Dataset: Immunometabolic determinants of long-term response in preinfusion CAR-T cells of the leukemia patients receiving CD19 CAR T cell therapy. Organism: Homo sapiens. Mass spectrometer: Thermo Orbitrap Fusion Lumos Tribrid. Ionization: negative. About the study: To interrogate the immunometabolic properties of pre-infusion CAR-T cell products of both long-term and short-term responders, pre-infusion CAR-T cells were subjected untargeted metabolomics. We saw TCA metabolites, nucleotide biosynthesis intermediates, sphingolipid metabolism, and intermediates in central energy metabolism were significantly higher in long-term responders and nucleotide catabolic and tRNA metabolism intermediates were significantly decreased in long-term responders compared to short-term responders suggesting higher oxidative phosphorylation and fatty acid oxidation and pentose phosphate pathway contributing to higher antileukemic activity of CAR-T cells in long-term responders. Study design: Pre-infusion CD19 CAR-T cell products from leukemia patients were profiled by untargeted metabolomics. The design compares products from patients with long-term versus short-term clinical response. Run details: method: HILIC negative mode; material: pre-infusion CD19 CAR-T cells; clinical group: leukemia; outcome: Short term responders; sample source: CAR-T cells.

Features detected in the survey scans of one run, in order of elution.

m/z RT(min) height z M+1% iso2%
97.9738 8.76 7.5e4 - - -
418.8833 8.76 5.4e4 - - -
398.8862 8.76 5.0e4 - - -
432.8570 8.76 4.8e4 - - -
211.0005 8.76 4.4e4 - - -
348.9712 8.76 4.2e4 - - -
404.0539 8.76 4.2e4 - - -
428.8476 8.76 3.7e4 - - -
202.9323 8.76 3.6e4 - - -
526.8256 8.76 3.3e4 - - -
572.8804 8.76 3.2e4 - - -
298.8586 8.77 1.9e5 - - -
376.8359 8.77 5.7e4 - - -
201.9867 8.77 5.3e4 - - -
561.7354 8.77 4.1e4 - - -
280.8477 8.77 3.8e4 - - -
456.8033 8.77 3.0e4 - - -
194.5738 8.77 2.9e4 - - -
488.8778 8.78 9.5e4 - - -
554.7799 8.78 9.3e4 - - -
634.7472 8.78 6.4e4 - - -
586.8554 8.78 3.9e4 - - -
132.9464 8.78 3.7e4 - - -
652.7574 8.79 7.7e4 - - -
292.9044 8.79 4.4e4 - - -
197.8952 8.79 4.1e4 - - -
350.9348 8.79 3.1e4 - - -
448.9116 8.79 3.1e4 - - -
474.9040 8.79 3.0e4 - - -
194.9363 8.80 1.7e5 - - -
510.8594 8.81 2.0e5 - - -
80.9633 8.81 1.7e5 - - -
78.9563 8.81 1.3e5 - - -
416.8492 8.81 1.0e5 - - -
376.9268 8.81 8.3e4 - - -
194.9331 8.81 6.4e4 - - -
576.7616 8.81 3.5e4 - - -
116.0255 8.82 1.9e5 1 9 -
608.8371 8.82 6.0e4 - - -
218.9327 8.82 3.9e4 - - -
448.8162 8.82 2.9e4 - - -
112.9994 8.83 2.9e5 - - -
103.0038 8.83 2.2e5 - - -
534.8054 8.83 1.7e5 - - -
175.0250 8.83 1.6e5 - - -
296.8948 8.83 1.3e5 - - -
214.9964 8.83 1.1e5 - - -
632.7830 8.83 7.1e4 - - -
97.9748 8.83 6.4e4 - - -
232.9024 8.83 5.7e4 - - -
194.9649 8.83 5.3e4 - - -
118.9987 8.83 4.5e4 - - -
336.8764 8.83 4.4e4 - - -
454.8135 8.83 4.0e4 - - -
200.9814 8.83 3.5e4 - - -
394.8465 8.84 2.6e5 - - -
296.8696 8.84 2.1e5 - - -
114.0277 8.84 2.1e5 - - -
474.8130 8.84 1.9e5 1 12 -
256.9100 8.84 8.8e4 - - -
348.8434 8.84 5.7e4 - - -
534.7810 8.84 3.0e4 - - -
572.7899 8.84 3.0e4 - - -
241.0120 8.86 1.8e5 - - -
194.9585 8.86 1.2e5 - - -
446.8204 8.86 9.2e4 - - -
630.8190 8.86 8.5e4 - - -
194.9601 8.86 5.4e4 - - -
338.9890 8.86 5.1e4 - - -
96.9733 8.87 2.4e5 - - -
96.9750 8.87 1.1e5 - - -
300.0491 8.87 1.0e5 - - -
273.0382 8.87 6.9e4 - - -
428.8472 8.87 3.5e4 - - -
312.8601 8.87 3.0e4 - - -
312.9425 8.88 2.2e5 - - -
255.9129 8.88 1.3e5 - - -
316.9674 8.88 1.2e5 - - -
202.0376 8.88 6.7e4 - - -
316.9096 8.88 5.2e4 - - -
556.7865 8.88 3.8e4 - - -
654.7648 8.88 3.0e4 - - -
374.8468 8.89 9.2e4 - - -
292.9152 8.89 7.4e4 - - -
392.8577 8.89 4.6e4 - - -
294.8806 8.89 3.9e4 - - -
96.9778 8.89 3.8e4 - - -
212.9710 8.89 3.3e4 - - -
532.8414 8.90 1.8e5 - - -
444.8199 8.90 1.2e5 - - -
237.9024 8.90 6.2e4 - - -
338.9165 8.90 6.1e4 - - -
564.7788 8.90 4.2e4 - - -
231.0280 8.90 3.1e4 - - -
420.0218 8.91 3.0e5 1 11 -
434.8644 8.91 3.0e5 - - -
114.0276 8.91 2.6e5 - - -
88.0041 8.91 2.3e5 - - -
356.8618 8.91 1.6e5 - - -
96.9606 8.91 1.6e5 - - -
318.8767 8.91 1.5e5 - - -
96.9664 8.91 1.2e5 - - -
346.8429 8.91 1.1e5 - - -
181.0384 8.91 1.0e5 - - -
454.8390 8.91 6.1e4 - - -
156.9364 8.91 5.9e4 - - -
256.9177 8.91 5.8e4 - - -
554.8232 8.91 5.6e4 - - -
330.8799 8.91 4.9e4 - - -
212.9805 8.91 4.8e4 - - -
330.9527 8.91 4.2e4 - - -
476.8203 8.91 4.1e4 - - -
652.8010 8.91 3.9e4 - - -
468.8025 8.91 3.7e4 - - -
279.0151 8.91 3.6e4 - - -
95.9619 8.91 3.0e4 - - -
382.5505 8.91 3.0e4 - - -
124.1220 8.92 2.5e5 - - -
113.0214 8.92 2.0e5 - - -
442.0038 8.92 9.0e4 - - -
96.9756 8.92 7.6e4 - - -
88.0404 8.92 5.5e4 - - -
152.9596 8.92 3.8e4 - - -
352.8903 8.92 3.3e4 - - -
274.9044 8.92 3.1e4 - - -
416.8284 8.92 3.0e4 - - -
246.9504 8.92 2.9e4 - - -
112.9993 8.93 2.7e5 - - -
91.0302 8.93 1.4e5 - - -
539.9807 8.93 3.1e4 - - -
291.0833 8.94 6.9e4 - - -
466.8014 8.94 6.8e4 - - -
343.9948 8.94 6.7e4 - - -
235.9130 8.94 4.0e4 - - -
195.0585 8.94 3.1e4 - - -
252.9242 8.95 3.1e5 - - -
276.8952 8.95 1.8e5 - - -
312.8911 8.95 1.2e5 - - -
168.9907 8.95 9.9e4 - - -
330.9014 8.95 4.6e4 - - -
252.9519 8.95 4.2e4 - - -
256.9496 8.95 3.4e4 - - -
372.8578 8.95 2.9e4 - - -
202.4727 8.96 1.2e5 - - -
85.0295 8.96 8.5e4 - - -
90.0277 8.96 3.3e4 - - -
248.8660 8.96 3.3e4 - - -
250.1447 8.96 2.9e4 - - -
113.0213 8.97 2.1e5 - - -
191.0280 8.97 1.4e5 - - -
195.0533 8.97 7.8e4 - - -
191.0377 8.97 3.0e4 - - -
460.0280 8.98 1.7e5 1 11 -
89.8136 8.98 4.9e4 - - -
330.8699 8.98 4.5e4 - - -
260.9755 8.98 4.2e4 - - -
232.9521 8.98 3.4e4 - - -
73.0295 8.99 2.3e5 - - -
482.0095 8.99 1.5e5 - - -
456.8464 8.99 9.8e4 - - -
175.9465 8.99 9.8e4 - - -
384.0328 8.99 9.4e4 - - -
236.9782 8.99 8.7e4 - - -
131.0350 8.99 8.5e4 - - -
212.9105 8.99 6.2e4 - - -
254.9587 8.99 5.1e4 - - -
243.8636 8.99 4.8e4 - - -
294.9932 8.99 4.3e4 - - -
238.9106 8.99 4.0e4 - - -
579.9876 8.99 3.9e4 - - -
268.9423 8.99 3.6e4 - - -
396.8541 8.99 3.4e4 - - -
231.9780 8.99 3.1e4 - - -
356.9997 9.00 1.8e5 - - -
378.9815 9.00 7.3e4 - - -
429.0583 9.00 5.5e4 - - -
308.8872 9.00 5.4e4 - - -
230.9797 9.00 2.8e4 - - -
166.9752 9.00 2.3e5 - - -
325.0777 9.00 1.5e5 - - -
423.0547 9.00 4.7e4 - - -
242.1761 9.00 2.8e4 - - -
111.0200 9.01 3.0e5 - - -
184.9859 9.01 3.3e4 - - -
463.0663 9.02 4.0e4 - - -
116.9830 9.02 3.9e4 - - -
194.0388 9.03 3.0e5 - - -
131.0350 9.03 1.0e5 - - -
525.0863 9.03 7.6e4 - - -
289.0679 9.03 5.4e4 - - -
132.0382 9.03 3.0e4 - - -
113.0214 9.04 2.9e5 - - -
87.0088 9.04 2.6e5 - - -
202.1025 9.04 2.4e5 - - -
129.0194 9.04 2.2e5 - - -
202.4759 9.04 1.8e5 3 51 -
201.0712 9.04 1.4e5 1 22 -
415.1095 9.04 1.4e5 - - -
112.0152 9.04 1.3e5 - - -
553.0584 9.04 1.2e5 - - -
